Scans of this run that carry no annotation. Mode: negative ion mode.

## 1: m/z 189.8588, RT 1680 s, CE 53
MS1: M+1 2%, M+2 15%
61.0439	73
61.9882	999
73.0487	84
127.8715	87
143.8662	756
148.0642	86
161.1939	88
161.8765	560
189.8582	93

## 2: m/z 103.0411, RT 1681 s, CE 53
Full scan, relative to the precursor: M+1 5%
57.0343	804
59.0138	999
86.0492	772
91.9757	966

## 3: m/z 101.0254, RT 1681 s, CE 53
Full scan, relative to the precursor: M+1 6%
54.1711	752
63.4465	831
66.7119	741
71.1937	825
71.4495	792
81.3910	999

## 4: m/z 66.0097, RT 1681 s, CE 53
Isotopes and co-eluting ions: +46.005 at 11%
53.0197	44
54.0973	51
66.0098	999

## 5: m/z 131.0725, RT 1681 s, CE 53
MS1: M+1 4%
85.0667	978
108.0244	829
125.1546	999

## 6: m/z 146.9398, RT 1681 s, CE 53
60.9217	37
61.9882	999
75.9497	41
89.0248	90

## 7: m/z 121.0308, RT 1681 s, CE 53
64.9032	487
70.0858	484
121.0309	999

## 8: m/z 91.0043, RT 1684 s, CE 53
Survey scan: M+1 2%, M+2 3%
59.9642	877
60.9004	983
78.8936	999

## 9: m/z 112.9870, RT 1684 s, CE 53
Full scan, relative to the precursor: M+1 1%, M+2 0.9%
68.9957	999
75.9356	163
87.8824	191
90.8914	165

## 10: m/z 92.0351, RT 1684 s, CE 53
50.1644	129
56.5649	126
59.8526	145
60.8318	175
68.8390	158
81.5901	160
92.0351	999

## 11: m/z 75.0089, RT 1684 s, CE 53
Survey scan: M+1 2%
75.0091	999

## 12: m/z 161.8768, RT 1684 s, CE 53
55.0283	553
79.0607	620
143.8655	828
161.8763	999

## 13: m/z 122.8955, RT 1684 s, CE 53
57.0183	757
58.3625	840
59.6130	736
63.3231	963
81.8170	999
89.2744	871
99.6794	952

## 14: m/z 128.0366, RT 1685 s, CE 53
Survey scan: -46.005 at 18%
57.0432	524
61.0750	594
62.9924	715
117.0233	666
128.0367	999

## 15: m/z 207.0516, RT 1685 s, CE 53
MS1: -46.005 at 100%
54.1736	866
57.6525	895
58.2806	860
58.7563	943
75.8076	966
81.4462	977
91.9758	972
105.1648	999
107.9385	941
109.0874	872

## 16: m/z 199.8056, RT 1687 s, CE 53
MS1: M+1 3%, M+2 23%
160.1161	201
162.8402	782
164.8373	999
199.8054	745

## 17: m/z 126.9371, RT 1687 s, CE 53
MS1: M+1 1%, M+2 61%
52.9827	686
60.3826	709
67.2146	999
83.2591	935
86.2046	817

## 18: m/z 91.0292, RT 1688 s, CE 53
63.8702	415
64.8143	388
78.8160	431
89.0412	394
91.0296	999

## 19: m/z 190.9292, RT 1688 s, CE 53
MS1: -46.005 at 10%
68.9948	792
102.9497	999
138.0116	937
165.8446	715

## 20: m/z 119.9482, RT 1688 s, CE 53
54.5584	124
61.9883	999
65.1746	118
80.7057	118
115.4288	137

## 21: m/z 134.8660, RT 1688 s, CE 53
71.8319	270
134.8671	999

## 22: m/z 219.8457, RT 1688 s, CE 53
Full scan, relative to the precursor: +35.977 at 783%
55.8624	617
56.1237	427
62.6975	636
116.7405	603
149.5269	589
171.6833	637
202.8882	685
219.8456	999

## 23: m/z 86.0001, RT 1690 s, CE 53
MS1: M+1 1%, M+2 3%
67.7354	211
80.5495	176
86.0002	999

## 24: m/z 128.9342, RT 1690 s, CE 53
52.4618	815
63.6486	999
65.3119	976
70.0208	912
70.8031	860
72.4942	920
115.4498	991
121.0478	869

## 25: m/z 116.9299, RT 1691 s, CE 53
73.0294	221
94.0516	168
99.9268	999
116.9300	734

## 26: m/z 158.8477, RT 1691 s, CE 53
64.7446	768
81.6782	918
86.4005	999
87.1089	921
87.5174	817
103.0632	817
125.6031	884
129.3597	812

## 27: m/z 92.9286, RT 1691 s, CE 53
64.0068	420
65.0146	999

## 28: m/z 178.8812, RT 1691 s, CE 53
57.9755	999
61.8866	263
120.1387	312
164.0340	303

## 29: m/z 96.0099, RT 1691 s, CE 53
50.5664	455
55.1977	432
62.9480	472
64.2002	433
68.0141	999

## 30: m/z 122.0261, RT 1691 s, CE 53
55.8461	384
61.9882	999
101.0883	428
101.5127	366
106.1232	402

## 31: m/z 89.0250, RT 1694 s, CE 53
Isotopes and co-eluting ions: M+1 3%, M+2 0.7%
71.0140	35
87.0095	20
87.0688	6
89.0251	999

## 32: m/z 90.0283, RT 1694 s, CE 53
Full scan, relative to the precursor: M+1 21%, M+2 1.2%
51.1345	69
56.1292	70
69.2640	74
74.5154	79
74.8712	83
77.6245	77
90.0284	999

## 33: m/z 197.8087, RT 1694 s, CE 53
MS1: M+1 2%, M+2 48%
63.0427	53
160.8428	383
162.8403	999
197.8085	481

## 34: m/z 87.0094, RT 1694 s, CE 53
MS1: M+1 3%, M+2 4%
50.7573	714
51.7388	698
54.2687	751
54.6521	828
59.6557	898
70.1326	999
70.6526	907
73.6366	903

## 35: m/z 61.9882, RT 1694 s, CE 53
61.9882	999

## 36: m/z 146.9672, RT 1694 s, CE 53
61.9883	999
66.9051	58
89.0251	65
111.1313	60

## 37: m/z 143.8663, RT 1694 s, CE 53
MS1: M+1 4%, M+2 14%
52.9861	826
61.1727	951
87.2447	860
99.1125	870
130.2585	999

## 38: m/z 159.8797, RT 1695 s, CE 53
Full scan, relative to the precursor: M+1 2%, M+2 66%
51.8388	269
69.6248	302
92.6133	310
136.2893	303
141.8694	999
159.8802	687

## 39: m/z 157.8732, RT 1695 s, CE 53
57.9755	999
65.6050	334
96.8408	366
108.6360	410
122.9495	423

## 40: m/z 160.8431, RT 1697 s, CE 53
61.5318	50
65.3582	47
72.9142	50
74.2157	50
79.7923	54
149.9774	60
160.8431	999

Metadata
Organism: Rattus norvegicus
Instrument: Thermo Q Exactive Orbitrap
Material: serum
Time: 3 weeks treatment
Dose: 15 mg/kg/day
Health: control (group housed)
Treatment: fluoxetine
Sample: group: Control
Dataset: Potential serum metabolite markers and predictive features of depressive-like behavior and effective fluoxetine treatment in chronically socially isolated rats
